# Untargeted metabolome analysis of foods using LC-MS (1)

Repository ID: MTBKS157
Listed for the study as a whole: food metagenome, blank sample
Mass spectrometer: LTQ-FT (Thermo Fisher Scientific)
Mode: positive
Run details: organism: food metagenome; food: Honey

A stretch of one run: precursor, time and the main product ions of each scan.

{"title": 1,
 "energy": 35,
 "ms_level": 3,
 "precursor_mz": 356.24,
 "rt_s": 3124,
 "data": [[180.0768, 368], [196.1129, 60], [274.2846, 107], [292.1632, 396], [294.3598, 40], [296.1403, 90], [310.2663, 218], [312.2672, 149], [320.2463, 185], [328.2124, 62], [338.2326, 1000]]}

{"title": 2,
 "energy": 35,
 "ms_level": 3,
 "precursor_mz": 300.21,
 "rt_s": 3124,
 "data": [[144.1035, 1000], [254.3619, 129], [264.3013, 36], [282.3089, 634], [283.4856, 36]]}

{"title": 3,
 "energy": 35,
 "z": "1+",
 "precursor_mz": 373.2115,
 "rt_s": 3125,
 "data": [[300.2500, 119], [356.2568, 1000]]}

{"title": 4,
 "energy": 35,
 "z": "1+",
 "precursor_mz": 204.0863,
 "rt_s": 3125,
 "data": [[95.9427, 148], [113.8870, 730], [125.9720, 198], [137.9525, 246], [144.0354, 160], [150.0164, 152], [156.0225, 155], [167.9345, 1000], [186.0603, 296]]}

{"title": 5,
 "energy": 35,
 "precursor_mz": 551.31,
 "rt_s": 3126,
 "data": [[231.0524, 39], [259.0695, 75], [359.1453, 65], [371.3347, 31], [387.1024, 349], [388.2013, 59], [405.2216, 516], [422.3859, 62], [461.9101, 61], [470.2426, 33], [514.9965, 49], [533.2188, 728], [534.3385, 1000], [538.6774, 35]]}

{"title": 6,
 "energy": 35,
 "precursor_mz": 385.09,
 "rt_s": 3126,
 "data": [[180.0730, 34], [253.2896, 38], [259.0965, 50], [264.9233, 70], [269.1963, 32], [276.9601, 291], [295.0040, 827], [307.2217, 58], [324.9934, 572], [336.9584, 31], [341.2322, 40], [349.0271, 363], [367.1242, 1000]]}

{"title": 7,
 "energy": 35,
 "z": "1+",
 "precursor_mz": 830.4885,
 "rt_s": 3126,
 "data": [[269.3246, 90], [273.3179, 56], [391.2242, 120], [407.2715, 131], [409.4153, 132], [410.3931, 46], [435.2516, 1000], [453.2571, 905], [454.1653, 57], [471.5153, 359], [488.9760, 178], [510.7972, 60], [522.6451, 42], [605.5376, 50], [614.5065, 94], [615.1953, 175], [633.2715, 78], [651.3289, 75], [657.2478, 97], [658.1470, 38], [668.5593, 37], [678.4279, 81], [739.6588, 243], [756.7953, 117], [759.4821, 50], [784.3960, 145], [812.3502, 579], [813.0034, 113]]}

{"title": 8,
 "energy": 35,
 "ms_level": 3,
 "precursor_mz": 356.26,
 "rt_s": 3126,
 "data": [[179.9963, 379], [196.0398, 40], [274.1809, 114], [292.2575, 403], [294.3256, 35], [296.3179, 76], [310.3186, 236], [312.3649, 86], [320.3183, 208], [328.2074, 47], [338.2288, 1000]]}

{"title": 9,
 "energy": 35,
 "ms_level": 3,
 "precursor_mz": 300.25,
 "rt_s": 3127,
 "data": [[144.0200, 1000], [172.1974, 45], [184.2139, 52], [254.2455, 68], [264.3631, 82], [282.2906, 766], [284.3881, 34]]}

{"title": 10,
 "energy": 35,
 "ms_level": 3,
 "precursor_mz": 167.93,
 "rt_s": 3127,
 "data": [[96.9869, 81], [110.0062, 923], [122.0961, 92], [123.9576, 46], [125.9207, 468], [126.9136, 217], [138.0295, 256], [140.0880, 62], [149.9834, 1000]]}

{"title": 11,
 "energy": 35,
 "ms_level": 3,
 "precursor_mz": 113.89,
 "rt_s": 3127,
 "data": [[95.9931, 1000]]}

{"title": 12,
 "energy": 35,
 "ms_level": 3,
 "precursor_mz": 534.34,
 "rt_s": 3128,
 "data": [[277.1880, 273], [341.2161, 172], [359.3540, 85], [360.0663, 77], [387.0902, 383], [388.2141, 1000], [405.1758, 377], [406.5480, 310], [517.2065, 119]]}

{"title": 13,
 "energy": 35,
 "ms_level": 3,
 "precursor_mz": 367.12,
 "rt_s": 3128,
 "data": [[131.1473, 56], [222.9870, 77], [254.1794, 116], [259.0680, 56], [273.9903, 31], [277.1243, 76], [288.9001, 102], [300.7537, 32], [313.2359, 66], [318.8159, 35], [322.8364, 155], [330.7275, 36], [331.5231, 52], [337.0081, 155], [349.1333, 1000]]}

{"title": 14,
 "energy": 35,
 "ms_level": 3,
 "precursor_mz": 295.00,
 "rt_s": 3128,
 "data": [[84.3896, 99], [178.5522, 139], [277.1174, 1000]]}

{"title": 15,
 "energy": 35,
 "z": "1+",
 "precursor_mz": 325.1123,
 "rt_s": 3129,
 "data": [[145.0176, 44], [162.9389, 85], [212.1462, 44], [216.8867, 43], [253.1331, 39], [258.3232, 63], [259.0134, 77], [268.1592, 1000], [269.1448, 487], [271.1779, 133], [288.8195, 882], [307.0280, 185]]}

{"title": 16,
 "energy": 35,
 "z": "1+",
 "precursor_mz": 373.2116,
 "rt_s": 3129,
 "data": [[300.2541, 86], [356.3447, 1000]]}

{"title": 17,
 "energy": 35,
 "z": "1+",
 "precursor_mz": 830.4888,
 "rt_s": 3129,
 "data": [[355.1502, 56], [389.3530, 47], [397.3751, 70], [407.4727, 108], [409.4401, 52], [411.2697, 75], [413.3839, 32], [435.4067, 220], [447.1511, 68], [453.3076, 1000], [471.1243, 322], [488.9929, 128], [613.8570, 60], [615.4279, 222], [633.4005, 58], [650.4017, 55], [651.2000, 35], [770.5119, 75], [784.6526, 64], [795.1091, 78], [801.1386, 98], [812.3437, 181]]}

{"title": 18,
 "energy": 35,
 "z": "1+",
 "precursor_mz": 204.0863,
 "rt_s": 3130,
 "data": [[95.9058, 139], [113.9719, 586], [125.9688, 195], [138.0220, 280], [143.8170, 160], [144.8571, 33], [150.0805, 78], [156.0046, 280], [167.9969, 1000], [185.9499, 344]]}

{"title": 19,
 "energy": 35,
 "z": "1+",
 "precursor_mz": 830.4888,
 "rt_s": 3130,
 "data": [[245.2758, 197], [334.3188, 323], [339.8423, 102], [389.6912, 412], [396.4774, 129], [425.2670, 190], [426.3408, 180], [436.2600, 444], [453.4445, 993], [454.4371, 820], [472.3762, 248], [489.0569, 1000], [633.1192, 187], [634.1769, 188], [651.7849, 217], [777.5601, 119], [795.9997, 338], [797.1336, 256], [804.1948, 265]]}

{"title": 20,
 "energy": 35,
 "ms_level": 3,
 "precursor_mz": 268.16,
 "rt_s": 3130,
 "data": [[212.1332, 1000], [252.1375, 50]]}

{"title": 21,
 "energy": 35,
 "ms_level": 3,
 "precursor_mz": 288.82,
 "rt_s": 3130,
 "data": [[184.9881, 35], [223.1363, 54], [243.1258, 93], [245.2251, 188], [253.1288, 339], [271.1970, 1000]]}

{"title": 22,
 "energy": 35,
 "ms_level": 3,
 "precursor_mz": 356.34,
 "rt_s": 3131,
 "data": [[180.0430, 293], [196.0640, 63], [274.1392, 103], [292.1958, 389], [296.3719, 36], [310.3249, 278], [312.2353, 91], [320.1968, 197], [338.2302, 1000]]}

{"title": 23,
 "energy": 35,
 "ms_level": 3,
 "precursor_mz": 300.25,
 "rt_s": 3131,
 "data": [[143.9857, 1000], [158.1716, 55], [254.2996, 89], [282.2447, 853], [293.6461, 31]]}

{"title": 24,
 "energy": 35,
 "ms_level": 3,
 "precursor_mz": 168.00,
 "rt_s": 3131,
 "data": [[97.9374, 44], [108.0786, 71], [109.9796, 1000], [121.9387, 47], [125.9844, 561], [126.9542, 129], [137.9155, 251], [140.1669, 36], [149.9673, 500]]}

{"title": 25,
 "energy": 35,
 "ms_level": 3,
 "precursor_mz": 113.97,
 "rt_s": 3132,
 "data": [[95.9273, 1000]]}

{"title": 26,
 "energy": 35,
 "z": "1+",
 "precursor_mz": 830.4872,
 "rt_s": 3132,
 "data": [[287.0514, 63], [373.3383, 79], [413.2004, 280], [435.4073, 182], [443.4940, 35], [453.3056, 1000], [454.4255, 32], [470.8044, 169], [471.4549, 120], [489.2441, 380], [515.1622, 125], [558.2399, 77], [569.0512, 38], [631.6726, 32], [632.9247, 128], [650.7050, 104], [747.4672, 434], [752.0573, 74], [758.9736, 43], [782.4254, 49], [794.2994, 382], [795.4487, 124], [816.4771, 40]]}

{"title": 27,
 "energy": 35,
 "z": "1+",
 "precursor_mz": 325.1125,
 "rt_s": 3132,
 "data": [[144.9232, 36], [163.0983, 89], [229.2486, 34], [252.9252, 67], [258.7657, 176], [268.1301, 1000], [269.1874, 479], [271.0099, 142], [288.2948, 96], [288.9881, 944], [307.1919, 193]]}

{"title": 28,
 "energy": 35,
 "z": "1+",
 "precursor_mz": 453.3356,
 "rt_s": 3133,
 "data": [[392.3303, 62], [395.3973, 31], [407.4147, 198], [418.2920, 42], [435.5174, 291], [436.2405, 1000]]}

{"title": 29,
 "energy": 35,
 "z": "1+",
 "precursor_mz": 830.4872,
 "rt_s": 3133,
 "data": [[234.0306, 142], [321.3802, 158], [390.6840, 549], [395.2256, 74], [407.4244, 262], [408.3170, 182], [409.8984, 367], [413.4156, 94], [436.0810, 673], [452.7494, 475], [453.4298, 972], [454.3846, 957], [471.3577, 701], [472.2422, 1000], [488.8041, 421], [489.8257, 877], [498.1892, 60], [519.3233, 190], [598.1829, 271], [615.2261, 64], [616.3931, 287], [633.4440, 467], [638.8806, 82], [651.7067, 330], [670.2293, 115], [673.3771, 120], [709.9943, 249], [719.8630, 50], [748.3929, 416], [796.4136, 285], [813.3630, 239]]}

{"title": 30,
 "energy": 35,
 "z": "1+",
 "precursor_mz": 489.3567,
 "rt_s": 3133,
 "data": [[207.1258, 44], [365.0600, 38], [398.8810, 57], [407.0865, 77], [413.3345, 99], [427.2127, 48], [434.0126, 38], [435.2630, 63], [440.8986, 47], [453.3152, 977], [471.1766, 1000], [479.9440, 43]]}

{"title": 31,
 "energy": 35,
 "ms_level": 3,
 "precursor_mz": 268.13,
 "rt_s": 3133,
 "data": [[212.0803, 1000], [252.1973, 76]]}

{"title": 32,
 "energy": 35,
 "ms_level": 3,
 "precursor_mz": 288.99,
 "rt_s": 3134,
 "data": [[156.6836, 197], [202.7724, 251], [211.0114, 688], [222.9484, 214], [253.2991, 1000]]}

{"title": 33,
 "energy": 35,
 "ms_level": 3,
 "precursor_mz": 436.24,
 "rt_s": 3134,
 "data": [[171.6585, 62], [196.0636, 142], [197.5902, 104], [211.9890, 566], [225.1049, 203], [226.1150, 557], [233.1943, 54], [248.0095, 62], [262.3833, 56], [270.1793, 175], [278.1456, 163], [300.2773, 73], [304.4651, 52], [309.4008, 64], [326.3720, 99], [337.9183, 63], [346.3130, 103], [348.1717, 118], [350.1594, 147], [351.3371, 56], [353.4279, 62], [354.2952, 80], [359.3687, 136], [364.3040, 171], [365.5086, 56], [374.1914, 232], [376.4268, 78], [380.1349, 67], [390.2757, 533], [392.2296, 1000], [393.6471, 97], [394.2941, 717], [407.2808, 115], [408.3079, 151], [417.6701, 220], [418.3542, 483]]}

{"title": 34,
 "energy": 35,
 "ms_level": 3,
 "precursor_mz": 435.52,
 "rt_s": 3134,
 "data": [[145.2522, 45], [184.8525, 55], [187.0092, 60], [196.0928, 204], [212.0466, 230], [215.1144, 83], [224.3344, 45], [226.2272, 191], [233.4908, 58], [238.2394, 73], [252.1057, 69], [282.3061, 117], [300.1925, 91], [307.4619, 82], [308.2456, 71], [320.1643, 47], [326.2029, 66], [328.3885, 46], [332.4333, 89], [350.1609, 112], [356.2881, 74], [362.3470, 80], [374.3735, 236], [376.2043, 53], [377.4256, 108], [389.7326, 371], [390.5960, 80], [392.2313, 1000], [393.8316, 82], [394.4424, 189], [400.4505, 77], [406.8582, 66], [407.4986, 143], [408.3182, 228], [417.5680, 151], [418.2998, 664]]}

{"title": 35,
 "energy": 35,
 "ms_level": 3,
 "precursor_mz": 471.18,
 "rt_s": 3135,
 "data": [[227.3689, 60], [309.4579, 113], [315.5100, 183], [347.2682, 214], [407.3612, 651], [410.5123, 124], [413.3436, 120], [425.6102, 76], [435.1922, 151], [441.4156, 115], [453.0910, 1000]]}

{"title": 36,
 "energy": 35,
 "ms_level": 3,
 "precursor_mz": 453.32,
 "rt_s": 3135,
 "data": [[187.2974, 61], [189.5107, 81], [193.1512, 55], [201.2679, 67], [226.9111, 86], [241.5059, 293], [327.1038, 55], [359.2051, 47], [407.2972, 1000], [435.2381, 341]]}

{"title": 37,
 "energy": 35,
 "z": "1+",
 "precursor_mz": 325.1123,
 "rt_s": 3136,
 "data": [[126.9907, 54], [162.9926, 101], [252.9178, 108], [258.1940, 57], [258.9755, 94], [268.1854, 920], [269.1879, 691], [271.1101, 202], [288.3129, 187], [288.9733, 1000], [307.0341, 291]]}

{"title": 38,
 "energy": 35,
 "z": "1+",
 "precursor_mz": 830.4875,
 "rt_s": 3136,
 "data": [[245.1304, 149], [261.2428, 143], [307.0785, 170], [327.3463, 132], [360.1469, 144], [368.2453, 48], [407.1389, 253], [407.8062, 265], [408.4911, 94], [410.6512, 98], [413.1877, 33], [424.3005, 122], [426.4811, 117], [435.4057, 306], [436.3723, 609], [442.8636, 304], [452.7541, 147], [453.7089, 1000], [454.5184, 428], [471.2031, 199], [472.1886, 575], [489.0720, 333], [490.2595, 408], [569.4951, 53], [580.6283, 129], [615.7751, 99], [633.2348, 119], [634.4991, 109], [652.5739, 120], [669.6788, 88], [705.6209, 261], [750.5778, 78], [751.1796, 46], [759.0961, 42], [788.6546, 152], [796.5039, 87]]}

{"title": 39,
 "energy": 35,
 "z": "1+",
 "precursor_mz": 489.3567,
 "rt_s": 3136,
 "data": [[207.2130, 38], [389.2319, 49], [407.2098, 82], [413.2712, 107], [425.1655, 68], [441.2735, 99], [453.2527, 1000], [471.1920, 628]]}

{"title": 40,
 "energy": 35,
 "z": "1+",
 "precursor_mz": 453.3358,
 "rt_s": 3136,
 "data": [[300.1469, 70], [389.4365, 56], [392.2584, 40], [395.3783, 47], [407.2775, 388], [418.3250, 40], [435.3105, 351], [436.3145, 1000]]}
